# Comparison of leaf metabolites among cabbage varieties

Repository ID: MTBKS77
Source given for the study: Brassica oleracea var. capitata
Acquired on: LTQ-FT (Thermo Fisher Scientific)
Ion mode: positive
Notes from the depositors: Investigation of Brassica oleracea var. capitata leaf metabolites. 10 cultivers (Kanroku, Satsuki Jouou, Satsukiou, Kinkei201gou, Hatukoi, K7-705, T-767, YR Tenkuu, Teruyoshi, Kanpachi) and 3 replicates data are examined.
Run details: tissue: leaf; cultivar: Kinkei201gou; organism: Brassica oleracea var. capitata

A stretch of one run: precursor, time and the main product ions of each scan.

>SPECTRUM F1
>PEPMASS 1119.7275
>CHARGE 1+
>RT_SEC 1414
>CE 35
# ProductMz,I(rel)
777.629,49.1
805.359,19.7
815.757,32.2
944.365,8.7
1005.119,100.0
1044.947,12.2
1075.725,60.7
1087.840,25.0
$$$$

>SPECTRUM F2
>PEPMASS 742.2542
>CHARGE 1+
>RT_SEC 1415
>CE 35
# ProductMz,I(rel)
260.816,11.8
338.864,16.6
368.946,10.2
449.445,8.4
500.984,100.0
523.104,9.9
530.781,25.1
531.440,10.6
544.915,5.8
580.589,6.4
600.567,10.3
607.136,17.8
612.641,26.6
632.849,8.1
647.606,5.6
679.827,17.0
693.238,61.0
724.069,9.0
$$$$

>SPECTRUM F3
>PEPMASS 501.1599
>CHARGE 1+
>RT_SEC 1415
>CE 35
# ProductMz,I(rel)
145.162,5.2
177.074,100.0
321.053,31.0
338.994,95.2
$$$$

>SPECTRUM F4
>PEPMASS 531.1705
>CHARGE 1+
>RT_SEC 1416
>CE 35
# ProductMz,I(rel)
175.089,11.6
207.149,89.9
225.226,3.8
351.023,30.7
369.014,100.0
$$$$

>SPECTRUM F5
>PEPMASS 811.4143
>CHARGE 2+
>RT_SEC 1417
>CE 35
# ProductMz,I(rel)
665.887,7.4
666.573,8.0
679.819,25.4
680.537,34.2
722.646,13.3
727.728,5.0
736.620,100.0
737.443,19.4
787.829,11.0
788.611,12.9
793.248,9.4
801.697,5.3
994.437,4.1
1065.479,8.1
1164.531,16.7
1165.619,12.2
1221.608,5.4
1222.630,5.1
$$$$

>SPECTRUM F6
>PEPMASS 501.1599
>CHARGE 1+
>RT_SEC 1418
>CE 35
# ProductMz,I(rel)
145.104,5.4
177.047,100.0
195.162,2.7
321.028,29.7
339.024,99.3
$$$$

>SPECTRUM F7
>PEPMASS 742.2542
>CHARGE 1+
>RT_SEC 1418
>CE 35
# ProductMz,I(rel)
264.063,4.0
287.347,5.9
321.245,5.9
339.106,21.3
463.222,5.1
500.984,100.0
501.614,3.9
523.457,8.8
531.242,4.1
559.140,3.9
580.657,5.0
597.277,4.1
606.483,7.8
607.565,8.3
614.281,8.3
655.926,16.4
706.192,3.7
730.776,6.2
$$$$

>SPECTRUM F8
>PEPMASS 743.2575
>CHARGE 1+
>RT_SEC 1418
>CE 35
# ProductMz,I(rel)
247.079,4.9
340.325,6.7
448.281,13.0
501.860,6.3
531.888,6.0
580.644,8.6
607.419,47.8
608.281,7.4
609.426,14.7
645.528,5.1
656.049,47.6
663.261,6.7
684.099,27.1
687.944,6.5
693.609,100.0
725.066,6.0
726.672,11.4
730.940,4.5
$$$$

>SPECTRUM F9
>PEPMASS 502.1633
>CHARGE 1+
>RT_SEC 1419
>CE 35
# ProductMz,I(rel)
145.058,4.3
146.039,2.5
177.082,83.8
178.070,65.7
262.045,2.5
321.108,12.1
322.084,27.3
339.085,37.2
340.051,100.0
$$$$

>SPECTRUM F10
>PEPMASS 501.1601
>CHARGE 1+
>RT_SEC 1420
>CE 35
# ProductMz,I(rel)
145.085,4.7
177.051,99.5
195.189,2.0
321.026,28.7
339.030,100.0
$$$$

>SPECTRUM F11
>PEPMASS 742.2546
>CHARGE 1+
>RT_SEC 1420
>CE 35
# ProductMz,I(rel)
321.388,13.0
339.109,30.2
341.106,7.3
407.222,27.1
476.290,7.2
500.902,100.0
543.391,15.4
580.667,9.0
601.545,18.3
607.283,9.7
625.410,26.4
648.610,15.1
655.729,30.9
661.220,12.8
679.750,8.0
693.217,33.8
722.980,9.0
726.296,15.9
$$$$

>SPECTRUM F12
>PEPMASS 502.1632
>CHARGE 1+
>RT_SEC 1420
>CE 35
# ProductMz,I(rel)
145.001,6.1
177.036,78.6
178.174,65.2
321.118,17.2
322.144,27.4
339.032,44.2
340.040,100.0
$$$$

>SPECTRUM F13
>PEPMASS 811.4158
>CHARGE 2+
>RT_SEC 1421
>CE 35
# ProductMz,I(rel)
666.136,13.8
680.190,44.1
680.946,11.6
722.713,11.9
728.063,5.7
736.685,100.0
737.469,25.7
788.245,16.5
789.037,8.1
793.316,7.6
794.060,5.5
1065.540,6.0
1066.564,4.8
1164.689,14.0
1165.647,14.2
1166.674,5.0
1221.500,4.8
1222.575,7.0
$$$$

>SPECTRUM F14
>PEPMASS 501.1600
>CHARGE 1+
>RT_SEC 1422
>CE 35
# ProductMz,I(rel)
145.165,5.4
177.105,100.0
261.139,2.1
321.041,31.2
339.096,98.8
$$$$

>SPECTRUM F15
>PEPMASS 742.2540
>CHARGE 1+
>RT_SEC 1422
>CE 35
# ProductMz,I(rel)
339.272,30.3
438.463,8.5
500.192,14.5
500.997,70.5
507.337,22.7
563.722,16.7
579.782,31.9
595.298,13.0
600.592,13.6
606.312,12.7
607.105,44.0
626.805,12.3
643.790,14.1
646.592,27.8
693.142,100.0
701.283,8.9
718.132,11.7
724.223,68.7
$$$$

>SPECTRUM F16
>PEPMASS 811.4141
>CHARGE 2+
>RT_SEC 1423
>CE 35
# ProductMz,I(rel)
666.180,12.9
679.768,20.3
680.487,42.3
722.772,12.0
727.804,4.8
736.684,100.0
737.471,27.0
788.213,20.9
788.889,6.3
793.760,11.6
801.805,3.9
994.465,4.2
1065.464,7.6
1066.510,5.9
1164.531,11.9
1165.596,11.9
1221.615,5.2
1222.646,5.0
$$$$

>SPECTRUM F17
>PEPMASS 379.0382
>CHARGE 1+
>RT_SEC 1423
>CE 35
# ProductMz,I(rel)
309.986,28.4
310.990,100.0
$$$$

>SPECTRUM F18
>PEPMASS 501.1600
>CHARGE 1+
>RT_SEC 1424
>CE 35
# ProductMz,I(rel)
145.140,5.8
177.086,100.0
261.090,3.2
321.069,26.7
338.990,93.5
$$$$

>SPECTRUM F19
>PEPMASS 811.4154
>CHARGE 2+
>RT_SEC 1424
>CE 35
# ProductMz,I(rel)
666.169,12.0
680.230,53.7
722.801,11.8
727.822,4.6
736.645,100.0
737.534,17.5
788.164,17.7
788.985,5.2
793.461,8.7
801.898,5.8
995.532,3.9
1065.483,7.0
1066.535,6.1
1164.584,15.0
1165.646,10.7
1166.693,4.1
1221.542,5.2
1222.532,5.1
$$$$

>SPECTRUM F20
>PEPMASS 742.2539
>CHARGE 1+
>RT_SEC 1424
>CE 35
# ProductMz,I(rel)
325.187,18.0
500.951,100.0
503.080,19.6
559.413,23.0
579.414,18.3
600.627,25.2
606.290,66.5
607.365,29.6
608.328,21.6
624.075,18.0
626.484,18.5
629.482,45.4
643.468,24.1
655.898,21.8
678.268,36.0
678.921,18.6
693.379,77.9
724.053,67.4
$$$$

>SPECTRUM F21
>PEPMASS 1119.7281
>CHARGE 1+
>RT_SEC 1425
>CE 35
# ProductMz,I(rel)
511.381,51.1
532.286,9.3
598.285,29.7
678.640,22.5
751.242,38.4
939.320,28.4
1039.522,100.0
$$$$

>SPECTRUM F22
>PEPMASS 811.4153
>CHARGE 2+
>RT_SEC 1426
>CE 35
# ProductMz,I(rel)
665.988,15.1
680.106,44.4
680.873,9.0
722.391,7.7
723.037,7.3
736.602,100.0
737.467,19.5
787.808,5.9
788.567,13.6
793.167,6.7
793.986,3.8
801.788,5.2
1065.535,5.7
1066.446,6.5
1164.537,15.4
1165.586,10.7
1221.616,4.2
1222.585,4.9
$$$$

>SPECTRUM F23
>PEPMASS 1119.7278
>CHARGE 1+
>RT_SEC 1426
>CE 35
# ProductMz,I(rel)
691.780,61.6
756.420,26.0
957.236,70.8
958.698,17.7
996.069,100.0
1029.158,93.4
$$$$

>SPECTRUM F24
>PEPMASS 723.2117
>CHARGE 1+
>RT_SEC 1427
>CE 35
# ProductMz,I(rel)
207.117,23.6
291.228,3.6
337.145,5.2
351.026,13.7
355.049,79.3
369.092,100.0
560.324,2.8
561.151,3.8
592.974,2.2
704.245,4.5
705.305,3.4
$$$$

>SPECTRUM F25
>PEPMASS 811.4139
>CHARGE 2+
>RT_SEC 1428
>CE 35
# ProductMz,I(rel)
666.129,8.1
679.834,21.3
680.465,28.7
722.688,12.4
736.598,100.0
737.551,15.6
788.108,14.3
788.958,3.3
793.139,7.9
794.094,4.0
801.754,4.2
994.396,3.1
1065.556,6.8
1066.576,4.9
1164.553,14.1
1165.664,11.7
1221.603,5.1
1222.622,3.7
$$$$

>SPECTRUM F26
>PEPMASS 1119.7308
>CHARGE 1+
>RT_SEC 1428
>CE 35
# ProductMz,I(rel)
761.360,37.8
775.395,33.7
810.888,70.3
846.491,56.8
957.398,26.2
1059.654,100.0
$$$$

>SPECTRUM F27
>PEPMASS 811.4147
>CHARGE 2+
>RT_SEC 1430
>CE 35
# ProductMz,I(rel)
665.803,6.9
666.477,7.7
680.124,43.8
680.959,8.4
722.705,13.9
728.212,3.9
736.628,100.0
737.461,21.4
788.194,16.7
789.037,4.0
792.760,3.6
793.557,8.4
1065.433,5.6
1066.469,5.1
1164.556,13.9
1165.598,10.0
1221.550,4.8
1222.601,5.2
$$$$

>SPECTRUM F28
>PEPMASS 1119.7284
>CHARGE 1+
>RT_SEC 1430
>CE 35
# ProductMz,I(rel)
409.480,39.5
524.986,20.5
623.237,66.8
632.505,46.5
644.183,64.9
649.270,75.8
665.625,43.2
999.698,25.6
1055.197,48.6
1078.670,25.3
1084.760,100.0
1092.185,36.4
1099.459,34.4
1100.977,18.8
$$$$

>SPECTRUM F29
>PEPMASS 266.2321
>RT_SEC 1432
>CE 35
# ProductMz,I(rel)
138.150,4.4
164.057,2.5
166.158,10.9
167.110,2.8
173.942,5.6
175.106,4.6
195.031,5.3
202.098,57.8
223.143,3.2
225.105,4.3
238.050,100.0
239.128,2.2
249.188,40.1
250.235,10.0
251.027,27.7
261.089,2.1
$$$$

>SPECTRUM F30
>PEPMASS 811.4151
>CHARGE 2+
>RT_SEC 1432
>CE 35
# ProductMz,I(rel)
666.102,11.5
679.846,25.0
680.497,30.8
722.642,15.6
728.411,4.0
736.623,100.0
737.473,22.7
788.194,18.3
789.027,4.9
793.201,6.8
801.727,6.6
994.493,4.0
1065.522,7.0
1066.458,4.3
1164.537,16.1
1165.566,12.8
1221.722,5.1
1222.606,5.5
$$$$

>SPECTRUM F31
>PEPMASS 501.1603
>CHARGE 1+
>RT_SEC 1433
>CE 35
# ProductMz,I(rel)
145.163,5.4
177.074,100.0
261.026,3.2
321.056,29.1
339.003,97.4
$$$$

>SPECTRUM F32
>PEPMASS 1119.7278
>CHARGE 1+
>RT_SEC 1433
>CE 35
# ProductMz,I(rel)
335.068,34.1
397.163,10.0
424.490,8.2
486.311,39.7
680.249,13.1
693.999,10.5
780.200,4.8
957.235,7.3
1027.476,21.5
1055.172,31.5
1078.610,6.8
1091.684,4.9
1105.143,100.0
$$$$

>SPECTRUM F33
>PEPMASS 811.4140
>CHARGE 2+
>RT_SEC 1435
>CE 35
# ProductMz,I(rel)
665.823,6.5
666.478,7.0
679.816,28.0
680.508,27.6
722.660,10.1
727.732,5.1
736.619,100.0
737.487,12.7
787.856,10.6
788.594,12.2
793.118,5.4
794.019,4.8
801.681,5.6
1065.525,6.1
1164.574,18.0
1165.641,9.9
1221.636,6.4
1222.624,4.8
$$$$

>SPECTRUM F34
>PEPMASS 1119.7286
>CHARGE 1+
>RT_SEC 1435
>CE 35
# ProductMz,I(rel)
810.565,89.1
841.400,30.0
842.965,68.9
957.463,100.0
988.963,33.7
1062.291,36.5
1105.281,67.7
$$$$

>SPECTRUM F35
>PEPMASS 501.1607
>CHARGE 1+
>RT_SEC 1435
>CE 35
# ProductMz,I(rel)
145.142,4.6
177.127,99.2
321.040,27.3
339.054,100.0
$$$$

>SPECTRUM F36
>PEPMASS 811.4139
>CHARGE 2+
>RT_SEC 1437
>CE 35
# ProductMz,I(rel)
666.044,13.7
680.101,56.2
681.033,6.9
722.614,12.9
723.493,3.9
727.675,5.0
736.597,100.0
737.511,22.2
788.123,20.9
793.636,8.4
801.664,5.0
994.405,4.1
1065.462,7.8
1066.499,4.1
1164.545,14.3
1165.563,10.4
1221.568,6.6
1222.618,5.3
$$$$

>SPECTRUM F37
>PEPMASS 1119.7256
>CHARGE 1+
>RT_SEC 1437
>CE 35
# ProductMz,I(rel)
604.721,100.0
748.796,71.6
811.122,74.2
956.856,80.2
1020.332,45.6
$$$$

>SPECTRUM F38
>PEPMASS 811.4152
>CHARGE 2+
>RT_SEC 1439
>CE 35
# ProductMz,I(rel)
665.794,5.3
666.455,9.1
680.080,49.7
680.889,6.5
722.426,6.3
723.102,9.4
727.626,4.2
736.594,100.0
737.464,17.3
788.146,19.1
788.980,4.1
793.262,7.6
801.751,4.6
1065.526,7.0
1164.580,15.6
1165.531,9.8
1221.577,5.9
1222.590,4.7
$$$$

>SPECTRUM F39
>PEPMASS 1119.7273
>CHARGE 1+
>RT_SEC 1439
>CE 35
# ProductMz,I(rel)
531.248,67.0
609.260,100.0
814.237,26.6
957.288,87.3
$$$$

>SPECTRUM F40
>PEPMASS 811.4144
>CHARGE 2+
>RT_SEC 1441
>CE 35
# ProductMz,I(rel)
666.188,12.2
680.187,49.5
681.057,12.0
722.782,12.1
728.058,5.7
736.668,100.0
737.509,24.5
788.229,15.6
789.052,4.0
793.184,4.9
794.007,6.7
801.709,4.2
1065.576,7.2
1066.633,4.9
1164.527,12.6
1165.589,13.7
1221.521,4.6
1222.572,5.2
$$$$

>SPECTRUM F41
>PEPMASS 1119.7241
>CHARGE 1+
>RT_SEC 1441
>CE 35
# ProductMz,I(rel)
616.657,23.6
664.604,48.3
787.940,33.2
793.644,100.0
810.498,35.6
1043.524,49.4
1087.643,79.3
$$$$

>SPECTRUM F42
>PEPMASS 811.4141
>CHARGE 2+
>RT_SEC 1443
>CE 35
# ProductMz,I(rel)
666.069,14.4
666.879,4.5
680.125,53.6
681.038,13.2
722.851,13.8
727.748,5.1
736.662,100.0
737.470,26.4
788.194,18.8
788.980,4.8
793.660,9.8
994.540,5.2
1065.480,6.6
1066.470,6.1
1164.588,11.1
1165.608,15.4
1221.588,6.9
1222.583,7.8
$$$$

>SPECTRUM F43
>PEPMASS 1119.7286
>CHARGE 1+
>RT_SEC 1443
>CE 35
# ProductMz,I(rel)
666.840,28.1
776.109,4.8
895.170,11.7
937.774,26.4
952.560,100.0
954.483,17.0
957.263,25.0
969.457,4.3
1092.335,16.2
1101.051,47.0
1104.906,4.3
$$$$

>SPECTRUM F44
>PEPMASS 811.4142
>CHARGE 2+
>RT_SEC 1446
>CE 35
# ProductMz,I(rel)
666.122,19.9
680.015,74.3
680.908,16.9
722.664,17.6
723.426,7.4
728.222,5.9
736.347,83.5
737.010,100.0
787.973,18.7
788.652,12.1
793.140,10.5
794.039,7.5
1065.524,9.8
1066.527,5.8
1164.459,19.4
1165.589,18.7
1221.625,9.5
1222.625,6.5
$$$$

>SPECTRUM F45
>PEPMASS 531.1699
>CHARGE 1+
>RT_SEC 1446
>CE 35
# ProductMz,I(rel)
175.063,15.6
207.111,90.7
225.079,2.3
291.226,2.3
351.147,30.3
369.071,100.0
$$$$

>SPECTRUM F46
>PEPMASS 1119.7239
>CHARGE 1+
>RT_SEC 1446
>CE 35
# ProductMz,I(rel)
472.222,7.8
696.727,49.2
777.511,5.5
891.159,44.2
971.306,100.0
1003.833,24.5
1050.324,36.5
1091.585,31.8
$$$$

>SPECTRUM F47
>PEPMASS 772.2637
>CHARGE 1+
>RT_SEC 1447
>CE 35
# ProductMz,I(rel)
351.138,11.9
369.039,37.5
530.998,100.0
$$$$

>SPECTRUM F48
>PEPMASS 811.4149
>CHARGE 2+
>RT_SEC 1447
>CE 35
# ProductMz,I(rel)
666.186,15.0
679.806,23.5
680.411,27.6
681.056,7.7
722.663,11.2
728.001,4.5
736.683,100.0
737.464,25.6
787.916,8.9
788.580,13.5
793.701,9.8
801.723,5.2
1065.499,6.7
1066.531,5.9
1164.534,13.5
1165.609,14.9
1221.605,5.9
1222.542,7.1
$$$$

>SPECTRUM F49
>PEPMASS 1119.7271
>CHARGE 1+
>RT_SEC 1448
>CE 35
# ProductMz,I(rel)
576.265,55.5
649.510,100.0
873.510,27.8
907.239,28.2
956.307,68.7
1065.614,90.7
1101.131,44.7
$$$$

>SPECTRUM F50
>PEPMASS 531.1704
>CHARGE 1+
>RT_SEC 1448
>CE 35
# ProductMz,I(rel)
175.113,15.3
207.107,86.3
225.219,6.8
291.041,2.8
351.116,31.1
364.723,4.2
368.995,100.0
402.200,3.7
412.151,3.5
415.431,3.3
425.155,2.6
513.342,3.8
$$$$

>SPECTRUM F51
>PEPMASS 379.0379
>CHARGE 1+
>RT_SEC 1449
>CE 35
# ProductMz,I(rel)
310.006,32.6
310.943,100.0
$$$$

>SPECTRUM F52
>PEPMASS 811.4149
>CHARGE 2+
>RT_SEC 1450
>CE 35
# ProductMz,I(rel)
666.145,12.5
666.980,4.3
680.165,46.9
680.930,10.8
722.851,12.1
727.863,4.8
736.731,100.0
737.538,21.9
788.238,18.5
788.946,6.4
793.660,7.8
801.733,4.5
1065.482,5.2
1066.493,6.5
1164.515,12.1
1165.536,12.2
1221.566,5.3
1222.575,4.9
$$$$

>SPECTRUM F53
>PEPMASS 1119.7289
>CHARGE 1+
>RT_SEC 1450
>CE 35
# ProductMz,I(rel)
410.037,28.0
568.075,45.0
793.564,19.7
799.627,22.5
810.851,37.6
1053.814,61.8
1061.651,21.1
1087.029,100.0
1091.563,21.3
1101.231,83.6
$$$$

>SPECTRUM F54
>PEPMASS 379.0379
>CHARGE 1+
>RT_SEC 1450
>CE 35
# ProductMz,I(rel)
310.054,39.6
310.974,100.0
$$$$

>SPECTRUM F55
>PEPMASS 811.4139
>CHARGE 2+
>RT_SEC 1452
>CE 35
# ProductMz,I(rel)
666.187,11.2
680.128,42.3
681.008,9.8
722.659,12.6
727.931,5.3
736.652,100.0
737.391,20.4
788.132,15.5
788.813,4.6
793.706,7.1
801.884,5.3
1065.457,6.2
1066.601,7.3
1164.587,14.7
1165.564,13.7
1166.512,3.4
1221.613,4.3
1222.542,5.3
$$$$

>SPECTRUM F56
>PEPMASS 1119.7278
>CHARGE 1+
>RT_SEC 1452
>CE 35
# ProductMz,I(rel)
414.211,26.9
727.032,24.6
877.891,7.6
878.859,90.1
996.433,100.0
1009.397,7.4
1048.797,74.5
1052.547,63.2
1058.403,29.9
1091.531,42.9
$$$$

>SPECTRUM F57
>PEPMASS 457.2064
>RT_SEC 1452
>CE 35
# ProductMz,I(rel)
191.092,38.7
209.177,10.4
402.911,4.4
421.051,28.3
438.496,20.5
439.113,100.0
$$$$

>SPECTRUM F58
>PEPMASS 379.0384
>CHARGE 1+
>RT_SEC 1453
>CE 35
# ProductMz,I(rel)
309.919,31.5
310.910,100.0
$$$$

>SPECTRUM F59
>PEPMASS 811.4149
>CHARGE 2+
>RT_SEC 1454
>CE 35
# ProductMz,I(rel)
665.904,5.2
666.540,7.0
679.830,19.5
680.505,29.0
722.737,9.8
727.952,4.1
736.644,100.0
737.540,13.7
787.785,7.7
788.532,14.1
794.017,5.6
801.771,5.1
1065.468,6.1
1066.524,4.3
1164.576,12.4
1165.625,12.0
1221.562,4.5
1222.571,4.2
$$$$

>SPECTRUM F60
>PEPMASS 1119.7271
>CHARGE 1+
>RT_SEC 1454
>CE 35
# ProductMz,I(rel)
586.667,15.9
658.348,11.2
681.070,14.4
794.998,11.6
810.779,6.0
827.378,13.3
837.309,7.8
864.419,33.0
871.166,12.7
957.168,21.2
988.993,8.5
997.200,8.3
1069.875,11.1
1082.416,100.0
$$$$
